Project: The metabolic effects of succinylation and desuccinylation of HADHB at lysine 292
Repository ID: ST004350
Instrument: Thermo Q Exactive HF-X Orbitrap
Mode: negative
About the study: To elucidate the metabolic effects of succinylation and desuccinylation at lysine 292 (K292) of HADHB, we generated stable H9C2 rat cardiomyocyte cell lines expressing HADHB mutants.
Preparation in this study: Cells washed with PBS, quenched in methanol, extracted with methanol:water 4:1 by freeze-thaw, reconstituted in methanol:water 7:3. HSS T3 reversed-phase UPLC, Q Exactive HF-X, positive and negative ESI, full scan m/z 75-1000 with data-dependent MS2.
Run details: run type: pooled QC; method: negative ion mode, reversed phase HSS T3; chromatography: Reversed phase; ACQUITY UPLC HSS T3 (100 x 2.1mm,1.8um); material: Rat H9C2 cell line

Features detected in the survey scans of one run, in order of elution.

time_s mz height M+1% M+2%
449 461.012 2.1e6 17 -
449 467.005 1.6e6 - -
449 385.251 1.4e6 - -
449 409.172 1.1e6 - -
449 427.182 8.3e5 - -
449 384.312 7.0e5 - -
449 233.154 6.5e5 - -
449 467.981 5.9e5 - -
449 465.983 5.9e5 - -
449 601.052 4.6e5 - -
449 381.230 1.9e6 - -
449 371.065 9.1e5 - -
449 381.196 8.6e5 - -
449 75.807 7.1e5 - -
449 377.181 6.8e5 - -
449 357.012 6.7e5 - -
449 709.230 6.1e5 - -
449 75.810 5.5e5 - -
449 496.970 5.2e5 - -
449 432.051 5.0e5 - -
449 349.240 4.4e5 - -
450 429.048 5.3e6 - -
450 358.242 3.0e6 22 -
450 313.079 2.7e6 - -
450 437.290 1.5e6 - -
450 310.176 1.1e6 - -
450 363.185 9.0e5 38 54
450 91.021 8.4e5 - -
450 296.205 8.4e5 - -
450 341.305 5.0e5 - -
450 372.066 4.8e5 - -
451 403.010 2.4e6 - -
451 321.208 1.6e6 - -
451 347.224 1.5e6 28 -
451 446.375 1.2e6 - -
451 724.520 8.8e5 - -
451 795.522 8.4e5 - -
451 476.921 7.3e5 - -
451 431.097 6.8e5 - -
451 394.190 6.6e5 - -
451 558.468 6.5e5 - -
451 373.241 5.6e5 - -
451 470.931 4.7e5 - -
451 343.249 4.5e5 - -
452 405.008 4.9e6 18 81
452 440.964 4.4e6 14 47
452 438.968 3.8e6 20 -
452 436.972 2.0e6 - -
452 409.001 1.7e6 17 -
452 583.491 1.2e6 - -
452 355.284 1.2e6 - -
452 443.224 1.2e6 45 47
452 474.926 9.7e5 - -
452 472.927 9.2e5 - -
452 393.213 8.7e5 - -
452 425.258 8.5e5 - -
452 444.957 6.4e5 - -
452 376.252 6.4e5 - -
452 265.216 4.8e5 - -
452 431.047 3.1e6 - -
452 118.040 2.4e6 - -
452 147.067 2.2e6 - -
452 433.046 1.2e6 - -
452 134.059 5.8e5 - -
452 369.027 4.5e5 - -
452 469.285 4.4e5 - -
453 427.052 3.6e6 17 -
453 430.052 1.1e6 - -
453 432.025 4.7e5 - -
453 372.256 4.6e5 - -
454 353.199 2.7e6 - -
454 381.373 4.7e5 - -
455 291.232 2.8e6 23 -
455 363.221 1.7e6 27 -
455 439.303 1.2e6 - -
455 464.013 8.0e5 - -
455 384.258 7.0e5 - -
455 498.968 5.4e5 - -
455 339.250 4.6e5 - -
455 361.242 1.3e6 - -
455 406.275 6.7e5 - -
455 325.239 5.4e5 - -
455 415.260 4.8e5 - -
455 146.071 4.6e5 - -
456 397.225 1.0e6 - -
457 130.040 4.8e6 - -
457 172.062 4.8e6 - -
457 157.051 4.7e6 - -
457 186.077 3.7e6 - -
457 133.051 3.5e6 - -
457 213.089 2.9e6 - -
457 92.024 2.9e6 - -
457 171.066 2.7e6 - -
457 159.067 2.0e6 - -
457 121.050 2.0e6 - -
457 184.062 1.9e6 - -
457 163.061 1.9e6 - -
457 285.242 1.8e6 19 -
457 134.035 1.8e6 - -
457 132.055 1.8e6 - -
457 122.035 1.7e6 - -
457 158.046 1.7e6 - -
457 225.088 1.6e6 - -
457 91.029 1.4e6 - -
457 135.030 1.3e6 - -
457 210.077 1.2e6 - -
457 609.509 1.0e6 44 -
457 252.100 1.0e6 - -
457 211.073 9.6e5 - -
457 196.062 9.4e5 - -
457 179.055 9.2e5 - -
457 169.051 9.1e5 - -
457 146.047 8.5e5 - -
457 148.051 7.9e5 - -
457 173.046 7.7e5 - -
457 148.062 6.9e5 - -
457 199.073 6.7e5 - -
457 182.046 6.6e5 - -
457 149.046 6.3e5 - -
457 188.056 6.2e5 - -
457 212.094 5.9e5 - -
457 174.077 5.7e5 - -
457 187.073 5.5e5 - -
457 185.082 5.2e5 - -
457 200.057 4.7e5 - -
458 571.492 3.4e6 40 -
458 295.228 3.3e6 18 -
458 118.040 2.9e6 - -
458 559.490 2.7e6 42 -
458 771.516 2.0e6 - -
458 480.310 1.5e6 33 -
458 724.528 1.4e6 27 -
458 112.050 1.1e6 - -
458 721.502 1.1e6 - -
458 752.556 1.0e6 - -
458 143.035 9.8e5 - -
458 795.512 9.4e5 - -
458 764.519 8.4e5 - -
458 161.045 7.7e5 - -
458 111.019 7.0e5 - -
458 790.536 6.8e5 - -
458 159.030 6.5e5 - -
458 89.013 6.2e5 - -
458 593.306 5.9e5 - -
458 716.525 5.7e5 - -
458 118.050 5.7e5 - -
458 381.247 5.6e5 - -
458 760.529 5.6e5 - -
458 767.546 5.3e5 - -
458 734.512 5.2e5 - -
458 737.535 5.0e5 - -
458 202.073 4.9e5 - -
458 187.061 4.7e5 - -
458 344.243 1.2e6 - -
458 557.478 9.3e5 - -
458 392.194 6.1e5 - -
458 391.269 5.0e5 - -
459 90.008 4.8e6 - -
459 311.258 3.8e6 20 -
459 84.008 3.0e6 - -
459 116.024 2.4e6 - -
459 93.008 1.7e6 - -
459 108.019 1.5e6 - -
459 94.003 1.0e6 - -
459 155.035 9.7e5 - -
459 132.038 8.8e5 - -
459 114.055 8.8e5 - -
459 106.047 8.3e5 - -
459 428.281 7.4e5 - -
459 170.046 6.1e5 - -
459 354.301 5.8e5 - -
459 120.019 5.6e5 - -
459 333.229 5.3e5 - -
460 323.258 2.9e6 23 -
460 279.269 1.6e6 - -
460 419.020 5.8e5 - -
460 283.226 4.8e5 - -
461 221.102 1.2e6 - -
461 299.258 3.3e6 20 -
461 399.268 3.1e6 28 -
461 379.198 2.0e6 24 -
461 356.227 1.0e6 - -
461 521.083 9.3e5 - -
461 411.152 8.8e5 - -
461 421.019 6.8e5 - -
461 443.064 6.4e5 - -
461 523.074 5.2e5 - -
462 415.306 4.5e6 26 -
462 325.273 3.6e6 23 -
462 149.009 3.3e6 - -
462 391.263 2.2e6 20 -
462 719.147 2.0e6 64 79
462 166.039 1.9e6 - -
462 341.270 1.8e6 - -
462 167.037 1.4e6 - -
462 375.184 1.2e6 - -
462 335.226 1.1e6 - -
462 225.061 9.2e5 - -
462 452.983 5.2e5 - -
463 339.325 3.5e6 25 -
463 254.219 2.8e6 - -
463 310.221 2.0e6 19 -
463 384.312 1.3e6 - -
464 119.034 4.0e6 - -
464 454.978 4.7e5 - -
465 92.024 2.3e6 - -
465 790.548 6.7e5 - -
465 307.121 2.3e6 - -
465 335.153 2.1e6 28 -
465 387.161 1.8e6 34 63
465 687.242 9.6e5 - -
465 183.004 9.6e5 - -
465 368.279 4.6e5 - -
466 91.021 5.4e6 - -
466 314.077 5.1e6 - -
466 365.341 4.4e6 25 -
466 297.047 3.5e6 21 12
466 571.111 3.4e6 47 64
466 315.074 3.0e6 20 -
466 93.000 1.7e6 - -
466 329.231 1.2e6 - -
466 285.225 4.4e5 - -
467 130.040 4.8e6 - -
467 157.051 3.9e6 - -
467 133.051 3.5e6 - -
467 120.056 3.3e6 - -
467 172.062 2.8e6 - -
467 106.031 1.2e6 - -
467 146.054 7.8e5 - -
467 148.051 6.9e5 - -
467 136.050 5.5e5 - -
468 237.091 1.8e6 - -
468 724.519 8.6e5 - -
468 341.307 6.5e5 - -
468 481.330 6.4e5 - -
468 141.016 5.7e5 - -
468 373.043 2.5e6 - -
468 313.238 1.8e6 - -
468 157.122 9.7e5 - -
468 381.336 7.4e5 - -
468 137.023 5.5e5 - -
468 322.274 5.0e5 - -
469 89.023 5.6e6 4 29
469 242.176 2.3e6 20 -
469 407.248 2.3e6 36 -
469 340.285 1.7e6 - -
469 293.248 1.5e6 23 -
469 368.317 8.3e5 - -
469 583.038 6.2e5 - -
471 157.051 5.2e6 - -
471 172.062 4.0e6 - -
471 133.051 4.0e6 - -
471 118.040 3.8e6 - -
471 120.056 3.8e6 - -
471 171.067 3.7e6 - -
471 186.077 3.5e6 - -
471 147.067 3.3e6 - -
471 132.055 3.1e6 - -
471 92.024 2.6e6 - -
471 213.089 2.5e6 - -
471 116.024 2.5e6 - -
471 159.067 2.4e6 - -
471 205.073 2.2e6 - -
471 121.051 2.1e6 - -
471 90.008 2.1e6 - -
471 198.078 2.0e6 - -
471 134.035 1.9e6 - -
471 124.050 1.9e6 - -
471 109.039 1.6e6 - -
471 225.088 1.5e6 - -
471 184.062 1.5e6 - -
471 107.024 1.3e6 - -
471 188.093 1.2e6 - -
471 210.077 1.1e6 - -
471 196.062 1.0e6 - -
471 173.082 9.7e5 - -
471 144.056 9.7e5 - -
471 200.094 9.7e5 - -
471 212.094 8.7e5 - -
471 211.073 8.5e5 - -
471 183.066 8.4e5 - -
471 239.104 7.8e5 - -
471 146.071 7.1e5 - -
471 175.061 6.5e5 - -
471 185.082 5.3e5 - -
471 96.008 4.9e5 - -
471 337.311 3.2e6 23 -
471 411.149 9.8e5 - -
472 422.223 1.7e6 24 -
472 724.529 1.0e6 - -
472 448.273 6.3e5 - -
472 339.252 4.5e5 - -
473 446.331 2.2e6 - -
473 269.211 1.9e6 - -
473 323.258 1.9e6 - -
473 309.243 1.7e6 - -
473 518.386 1.1e6 - -
473 701.527 5.7e5 - -
473 329.268 4.5e5 - -
474 390.267 4.8e6 - -
474 406.243 4.6e6 - -
474 339.289 3.3e6 - -
474 315.253 3.2e6 - -
474 474.361 2.8e6 28 -
474 355.157 2.5e6 - -
474 771.515 2.5e6 - -
474 291.210 2.5e6 - -
474 795.511 1.5e6 - -
474 472.346 1.5e6 29 -
474 797.526 1.3e6 53 -
474 721.128 1.2e6 - -
474 766.532 9.9e5 - -
474 381.232 9.6e5 - -
474 822.531 7.3e5 - -
474 375.257 6.1e5 - -
474 174.022 5.2e5 - -
474 734.512 4.8e5 - -
474 269.249 2.7e6 22 -
474 337.275 2.1e6 - -
474 256.304 1.0e6 - -
474 760.518 8.3e5 - -
474 797.537 8.2e5 - -
474 283.111 7.8e5 - -
474 733.498 5.8e5 - -
474 354.246 5.7e5 - -
474 743.484 5.3e5 - -
475 157.051 5.9e6 - -
475 172.062 5.3e6 - -
475 121.051 3.7e6 - -
475 90.008 3.3e6 - -
475 134.035 2.3e6 - -
475 254.167 9.9e5 - -
475 327.288 9.2e5 - -
475 354.301 6.3e5 - -
475 337.198 5.7e5 - -
475 395.388 5.3e5 - -
476 119.034 4.9e6 - -
476 255.256 3.2e6 - -
476 569.510 2.5e6 - -
476 793.167 2.3e6 65 107
476 116.024 1.8e6 - -
476 572.480 1.4e6 46 -
476 369.301 1.3e6 - -
476 363.221 1.0e6 - -
476 351.248 9.3e5 - -
476 111.019 8.6e5 - -
476 722.127 6.8e5 - -
476 395.260 6.8e5 - -
476 490.358 5.1e5 - -
477 149.009 3.5e6 - -
477 355.284 3.2e6 - -
477 225.025 1.7e6 - -
477 373.296 1.5e6 - -
477 166.039 1.2e6 - -
477 371.064 1.2e6 - -
477 723.128 1.0e6 - -
477 167.037 1.0e6 - -
477 410.203 8.7e5 - -
477 413.283 8.6e5 - -
477 447.334 5.1e5 - -
477 401.272 5.0e5 - -
477 130.040 4.5e6 - -
477 186.077 3.5e6 - -
477 120.056 3.3e6 - -
477 319.263 1.3e6 - -
477 301.016 1.2e6 - -
477 351.289 5.1e5 - -
478 136.862 5.1e5 - -
479 317.226 3.3e6 21 26
479 490.279 1.4e6 - -
479 341.270 1.4e6 - -
479 374.043 9.0e5 - -
479 299.044 4.9e5 - -
480 327.253 3.4e6 22 -
480 351.185 3.3e6 34 -
480 300.026 6.2e5 - -
480 357.012 5.4e5 - -
480 399.311 8.5e5 - -
480 679.500 7.4e5 - -
480 841.491 6.6e5 - -
480 339.325 5.8e5 - -
480 379.198 5.4e5 - -
480 96.969 5.1e5 - -
481 331.262 2.7e6 20 -
481 386.272 1.9e6 - -
481 87.008 1.7e6 - -
481 134.046 1.1e6 - -
481 363.326 8.1e5 - -
481 225.007 6.7e5 - -
481 436.201 6.0e5 - -
481 365.341 5.8e5 - -
481 144.991 5.4e5 - -
481 431.032 5.1e5 - -
482 89.023 5.1e6 - -
482 255.265 1.5e6 - -
482 135.030 1.4e6 - -
482 121.028 1.2e6 - -
482 129.055 9.1e5 - -
482 94.004 8.9e5 - -
482 115.039 8.6e5 - -
